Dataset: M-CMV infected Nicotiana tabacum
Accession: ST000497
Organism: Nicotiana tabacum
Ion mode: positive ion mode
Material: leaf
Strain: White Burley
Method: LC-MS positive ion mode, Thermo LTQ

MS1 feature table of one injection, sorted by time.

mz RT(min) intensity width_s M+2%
112.8 0.64 1.8e5 1 -
280.9 0.64 1.5e5 1 -
196.9 0.64 1.3e5 2 -
532.7 0.64 1.3e5 1 -
450.8 0.64 1.0e5 2 -
534.8 0.64 9.4e4 3 -
114.9 0.64 8.8e4 1 -
616.6 0.64 7.9e4 2 -
198.9 0.64 7.6e4 3 -
164.2 0.65 1.3e5 4 -
223.0 0.65 8.7e4 1 -
213.0 0.65 8.7e4 2 -
620.8 0.65 8.1e4 2 -
175.1 0.65 1.6e6 1 -
185.1 0.65 1.4e6 1 -
170.9 0.65 1.1e6 1 8
156.2 0.65 2.2e5 1 -
106.0 0.65 2.1e5 2 -
265.0 0.65 1.4e5 1 -
139.9 0.65 1.2e5 1 -
354.9 0.65 1.0e5 1 -
133.0 0.66 1.6e6 1 -
279.0 0.66 3.8e5 2 -
134.0 0.66 3.3e5 2 -
292.2 0.66 2.1e5 1 -
130.1 0.66 1.4e5 1 -
225.2 0.66 1.1e5 1 -
184.2 0.66 7.6e4 2 -
577.5 0.66 7.3e4 2 -
147.0 0.67 8.6e6 2 -
292.9 0.67 1.6e6 1 -
104.0 0.67 3.9e6 2 -
90.0 0.67 9.5e4 2 -
148.1 0.68 1.8e6 2 -
120.0 0.68 1.0e6 2 3
307.0 0.68 2.4e5 2 -
188.0 0.68 1.5e5 3 -
339.2 0.68 8.9e4 2 -
375.0 0.68 8.1e4 2 -
356.2 0.68 7.2e4 2 -
170.0 0.69 5.2e5 2 -
201.9 0.69 2.2e5 2 -
357.2 0.69 2.0e5 2 7
187.3 0.69 1.5e5 2 -
291.1 0.69 1.0e5 2 -
334.9 0.69 9.6e4 2 7
205.1 0.70 7.9e5 3 8
169.1 0.70 2.7e5 2 -
176.1 0.70 1.1e5 2 -
198.0 0.70 5.4e5 2 -
163.0 0.70 3.5e5 4 -
204.2 0.70 1.3e5 4 -
177.1 0.70 1.1e5 4 -
145.0 0.70 9.6e4 2 -
309.2 0.71 1.7e5 2 7
177.2 0.71 9.3e4 4 -
159.1 0.71 8.1e4 2 -
137.0 0.72 1.9e5 3 -
118.0 0.72 4.1e5 2 -
242.1 0.72 2.4e5 2 -
138.0 0.73 2.0e5 2 -
154.0 0.73 8.8e4 3 -
191.1 0.74 3.0e5 2 -
374.3 0.74 1.6e5 3 -
93.0 0.74 1.3e5 4 -
160.1 0.74 1.1e5 2 -
116.0 0.75 1.3e6 2 -
231.0 0.75 1.6e5 2 -
150.1 0.75 1.1e5 2 -
86.0 0.76 5.7e5 2 -
193.0 0.76 2.3e5 3 -
434.1 0.76 1.9e5 2 4
234.1 0.76 7.8e4 1 -
276.2 0.76 1.2e5 2 -
272.1 0.76 1.1e5 2 -
226.1 0.77 1.9e5 3 8
98.0 0.78 4.3e5 2 -
286.1 0.78 8.1e5 3 3
118.1 0.80 2.5e5 2 -
224.9 0.80 1.1e5 2 -
210.1 0.80 1.3e6 2 2
274.2 0.80 1.5e5 2 -
131.1 0.81 4.9e5 2 -
242.1 0.81 8.8e4 8 -
175.1 0.82 9.0e5 1 2
360.1 0.82 5.8e5 2 4
174.3 0.82 2.1e5 1 -
335.1 0.83 2.2e5 2 3
255.1 0.83 6.1e5 2 2
168.1 0.83 1.0e5 3 -
277.3 0.83 7.7e4 3 -
144.1 0.84 1.3e5 2 -
91.0 0.84 7.7e4 19 -
179.1 0.85 9.6e4 2 -
150.1 0.85 1.9e5 2 -
272.2 0.86 9.8e4 2 -
102.0 0.87 1.6e6 2 -
83.9 0.87 1.2e6 2 -
330.2 0.87 1.5e5 2 -
322.0 0.88 1.4e5 3 7
152.0 0.89 1.2e6 3 -
136.0 0.91 5.2e6 2 -
330.2 0.92 1.1e5 2 -
146.1 0.95 6.1e5 2 -
244.1 0.96 3.9e5 2 -
487.1 0.96 9.8e4 2 6
118.0 0.96 6.3e6 2 1
234.9 0.96 2.0e5 2 -
515.3 0.98 3.9e5 2 7
130.0 0.99 2.9e5 2 -
256.1 1.00 3.6e5 2 7
242.0 1.00 1.1e5 2 -
189.1 1.04 8.4e4 3 -
132.1 1.05 4.2e5 2 -
168.0 1.06 2.4e5 2 -
170.0 1.08 6.8e6 2 1
149.1 1.08 2.3e6 2 -
338.9 1.08 3.5e5 2 2
515.4 1.10 3.4e5 2 7
240.2 1.10 4.2e5 1 -
153.0 1.12 2.3e7 2 5
304.9 1.12 8.8e5 2 7
415.0 1.12 7.4e4 2 -
304.1 1.12 2.2e5 2 -
124.1 1.12 1.2e5 2 -
150.1 1.14 5.7e5 2 -
240.2 1.15 2.7e5 1 4
102.0 1.15 2.5e5 2 -
119.0 1.15 1.3e5 2 -
114.0 1.15 8.5e4 2 -
356.1 1.15 7.6e4 3 -
341.2 1.16 2.5e5 2 -
179.0 1.16 1.7e5 1 -
515.4 1.16 1.1e5 2 -
163.1 1.17 7.6e7 2 1
324.8 1.17 2.9e6 2 2
360.9 1.17 1.3e5 6 -
324.0 1.17 6.1e5 2 -
361.2 1.17 2.4e5 3 -
93.0 1.21 5.8e5 4 -
222.1 1.22 2.9e5 2 -
515.4 1.22 1.2e5 2 -
235.7 1.23 1.0e5 8 -
96.2 1.26 1.1e5 3 -
210.0 1.27 2.1e5 5 -
515.4 1.27 1.5e6 2 6
258.2 1.27 1.7e5 2 -
202.1 1.29 4.2e5 2 -
324.1 1.29 7.3e4 3 -
91.0 1.30 7.1e4 17 -
179.1 1.31 1.1e6 2 -
357.3 1.31 3.4e5 2 4
124.1 1.31 3.3e5 3 -
161.1 1.32 7.2e6 2 -
332.2 1.32 4.6e5 2 4
96.1 1.32 1.7e5 3 -
234.0 1.32 8.7e4 2 -
146.9 1.33 7.8e5 2 -
130.0 1.33 7.6e5 2 -
259.1 1.33 5.0e5 2 5
515.4 1.33 3.3e5 1 9
186.1 1.36 6.8e6 1 2
138.1 1.36 4.4e6 1 1
371.1 1.36 6.0e5 1 6
370.5 1.36 1.2e5 1 -
323.1 1.36 1.0e5 1 -
367.1 1.37 3.6e5 1 8
366.4 1.37 1.6e5 2 -
182.1 1.38 3.1e6 2 2
363.0 1.38 1.9e5 2 -
429.9 1.38 1.5e5 1 3
488.8 1.38 5.4e5 1 3
425.9 1.38 2.5e5 1 -
261.9 1.38 1.1e5 3 -
425.3 1.38 8.9e4 2 -
245.0 1.39 8.0e5 2 5
256.1 1.42 2.2e5 2 7
136.0 1.42 1.7e5 2 -
119.0 1.42 7.7e4 2 -
168.0 1.45 8.6e4 2 -
204.9 1.46 4.5e5 2 -
188.1 1.46 9.2e4 2 -
132.0 1.48 9.2e6 2 1
263.0 1.48 3.8e5 2 -
262.3 1.48 7.7e4 2 -
195.9 1.51 7.3e4 6 -
135.1 1.53 2.7e7 2 1
269.0 1.53 1.1e6 2 2
268.3 1.53 3.0e5 2 -
208.0 1.53 1.2e5 2 -
413.0 1.53 8.2e4 2 11
265.9 1.53 9.8e5 2 -
348.1 1.53 1.3e5 2 4
132.0 1.54 1.3e7 2 -
262.9 1.54 3.3e5 2 -
265.3 1.54 1.3e5 2 -
284.1 1.55 1.4e5 1 -
168.1 1.57 3.3e5 2 -
180.1 1.57 7.2e4 9 -
126.0 1.58 9.9e4 2 -
169.1 1.64 2.8e5 2 24
237.8 1.65 2.4e5 1 -
474.4 1.65 1.0e5 2 6
95.8 1.66 3.4e5 4 -
88.0 1.71 2.2e7 2 -
211.0 1.71 1.2e5 2 -
161.0 1.72 1.6e5 4 -
789.7 1.76 9.8e4 2 11
270.1 1.77 1.8e5 2 -
209.2 1.77 9.9e4 2 -
789.6 1.81 7.2e4 2 13
220.1 1.81 1.1e6 2 6
439.1 1.81 1.6e5 2 20
237.0 1.81 1.3e5 3 -
627.6 1.86 1.2e5 2 7
185.1 1.86 8.7e4 2 -
304.1 1.88 8.1e4 13 -
174.1 1.90 8.2e6 2 1
173.2 1.90 3.8e6 2 -
347.1 1.90 3.9e5 2 2
346.1 1.90 3.5e5 2 -
345.1 1.90 3.0e5 2 -
172.2 1.90 2.3e6 2 -
171.2 1.90 8.7e5 2 -
243.2 1.90 1.3e5 3 -
339.0 1.91 9.4e4 2 10
166.1 1.92 1.6e7 2 1
331.0 1.92 1.2e6 2 -
188.1 1.92 1.1e5 2 -
225.2 1.93 7.1e4 3 20
95.5 1.94 1.5e5 4 -
100.0 1.94 7.9e4 2 -
121.9 1.98 2.4e7 2 -
242.9 1.98 4.5e5 2 -
195.0 1.98 1.8e5 3 -
400.1 1.99 9.7e4 4 -
96.0 2.00 8.2e5 26 -
348.0 2.02 1.8e5 2 5
184.1 2.04 9.7e4 2 -
178.2 2.04 7.6e4 6 -
95.6 2.06 1.5e5 4 -
316.3 2.07 1.4e5 2 9
220.1 2.10 6.2e5 2 -
265.2 2.10 5.0e5 2 3
250.2 2.13 2.7e5 2 29
448.4 2.15 1.7e5 2 6
448.3 2.15 2.4e5 3 4
229.0 2.15 9.2e4 2 -
391.3 2.17 1.1e5 3 -
475.3 2.17 9.3e4 2 7
319.2 2.20 2.3e5 2 3
95.7 2.21 3.2e5 9 -
161.0 2.24 6.4e5 2 -
306.2 2.24 7.4e4 2 -
232.1 2.25 8.7e4 2 -
210.1 2.25 1.1e7 2 2
419.2 2.25 1.5e6 2 5
209.3 2.26 1.4e6 2 -
205.1 2.28 4.4e6 2 1
408.9 2.28 4.9e5 2 4
298.2 2.29 1.2e5 2 -
316.3 2.30 2.9e5 2 -
265.2 2.31 7.5e4 2 11
256.1 2.31 7.3e4 2 -
102.0 2.34 1.6e5 40 -
194.0 2.34 1.2e5 2 -
300.4 2.35 8.4e4 2 -
130.1 2.36 8.9e5 2 -
318.1 2.37 1.1e5 2 -
152.1 2.40 1.2e5 2 -
174.2 2.41 1.2e5 2 -
374.0 2.45 8.0e4 2 9
96.0 2.47 7.6e5 8 -
262.3 2.50 9.1e4 2 -
114.0 2.53 7.7e5 2 -
227.1 2.53 1.3e5 2 -
300.2 2.53 8.6e4 2 -
318.1 2.56 1.8e5 3 -
197.0 2.62 1.1e6 2 -
198.0 2.62 3.1e5 2 -
195.9 2.62 1.5e5 21 -
404.0 2.62 3.9e5 2 -
409.2 2.62 8.4e4 2 -
213.9 2.62 7.5e4 2 -
170.1 2.64 9.4e5 2 -
360.1 2.64 2.0e5 2 9
192.2 2.64 9.1e4 2 -
169.1 2.64 3.5e6 2 -
186.0 2.64 2.8e6 2 -
186.9 2.64 6.7e5 2 -
359.1 2.64 4.3e5 1 -
191.1 2.64 3.4e5 2 -
358.3 2.64 1.2e5 2 -
421.4 2.64 1.1e5 1 -
338.0 2.64 7.9e4 2 -
168.3 2.65 6.7e5 2 -
375.0 2.65 1.9e5 2 -
353.1 2.65 1.3e5 2 -
254.1 2.65 9.8e4 2 15
324.3 2.65 8.8e4 2 11
376.2 2.65 8.1e4 2 -
329.3 2.65 8.0e4 2 -
185.1 2.66 9.5e6 2 -
207.0 2.66 7.7e5 2 -
291.2 2.66 8.1e4 1 -
368.9 2.67 3.3e6 2 4
201.9 2.67 2.3e6 2 -
391.0 2.67 9.3e5 2 5
368.1 2.67 8.2e5 2 -
386.1 2.67 1.9e5 2 8
623.0 2.67 1.9e5 2 7
390.3 2.67 1.7e5 2 -
606.2 2.67 1.1e5 2 22
367.0 2.67 7.1e4 2 -
184.2 2.68 7.5e5 2 -
201.2 2.68 3.4e5 2 -
195.9 2.70 1.4e5 5 -
95.6 2.72 2.1e5 6 -
347.3 2.72 8.3e4 2 15
344.2 2.73 1.1e5 2 17
222.1 2.77 1.5e5 3 -
331.3 2.77 7.9e4 2 -
231.1 2.77 7.8e4 2 -
508.0 2.77 7.5e4 1 -
200.1 2.77 2.8e7 2 -
398.8 2.77 1.2e6 2 -
400.9 2.77 7.0e5 2 22
477.9 2.77 1.2e5 2 -
231.8 2.77 7.6e4 2 -
202.0 2.78 9.3e6 2 1
272.9 2.78 1.2e5 3 22
851.7 2.78 7.8e4 2 -
287.0 2.79 7.2e4 2 -
406.1 2.82 9.0e4 2 -
430.4 2.82 8.5e4 2 10
370.1 2.83 1.3e5 2 12
169.0 2.84 2.2e5 3 -
312.1 2.84 8.6e4 2 -
420.2 2.86 8.8e4 2 8
288.1 2.88 6.8e5 2 5
293.2 2.88 1.2e5 2 -
219.2 2.89 1.5e5 2 9
388.3 2.89 9.3e4 2 -
700.2 2.91 2.0e5 2 9
312.2 2.91 1.5e5 2 -
96.1 2.92 7.6e5 5 -
217.2 2.92 2.8e5 2 -
404.1 2.95 9.7e4 2 -
377.3 2.96 1.6e5 2 -
244.0 2.98 8.3e6 2 -
246.0 2.98 8.1e6 2 1
488.8 2.98 3.8e5 2 -
486.8 2.98 2.8e5 1 -
266.1 2.98 8.0e4 3 -
490.8 2.99 2.2e5 2 -
268.1 2.99 7.8e4 2 -
387.0 3.01 1.2e5 2 23
280.1 3.02 7.4e4 13 -
198.1 3.03 1.6e5 2 -
214.0 3.03 1.0e5 2 -
196.0 3.03 5.9e5 2 -
197.1 3.03 5.6e5 2 -
95.5 3.03 2.4e5 5 -
219.1 3.03 9.5e4 2 -
213.0 3.03 8.9e4 2 -
218.2 3.03 8.2e4 2 -
406.1 3.05 3.6e5 2 6
411.3 3.06 1.1e5 2 18
162.0 3.08 8.8e4 2 -
96.2 3.12 9.8e5 10 -
268.0 3.14 8.6e4 2 -
537.1 3.16 1.8e5 2 8
304.1 3.16 1.2e5 48 -
476.4 3.16 8.6e4 2 -
432.1 3.17 1.3e5 2 -
238.3 3.17 1.1e5 2 -
115.9 3.17 9.3e4 26 -
193.0 3.19 1.0e5 2 -
554.1 3.20 8.4e4 3 -
234.1 3.22 7.1e6 2 2
455.0 3.22 6.1e5 2 4
704.2 3.22 2.1e5 2 9
217.1 3.22 1.3e6 2 -
449.7 3.22 4.3e5 2 -
239.1 3.22 3.7e5 2 -
139.0 3.22 9.6e4 2 -
188.1 3.25 1.5e5 2 -
210.1 3.25 7.5e4 3 -
266.1 3.26 4.1e5 2 -
271.2 3.26 8.3e4 2 -
95.7 3.28 4.3e5 5 -
236.1 3.29 1.2e6 2 2
241.1 3.29 1.3e5 2 -
374.2 3.32 1.3e5 2 -
321.1 3.33 1.8e5 2 -
337.9 3.33 1.1e5 2 -
239.1 3.35 1.0e5 2 -
302.2 3.35 9.1e4 2 -
704.1 3.35 2.2e5 2 14
321.2 3.39 9.9e4 2 -
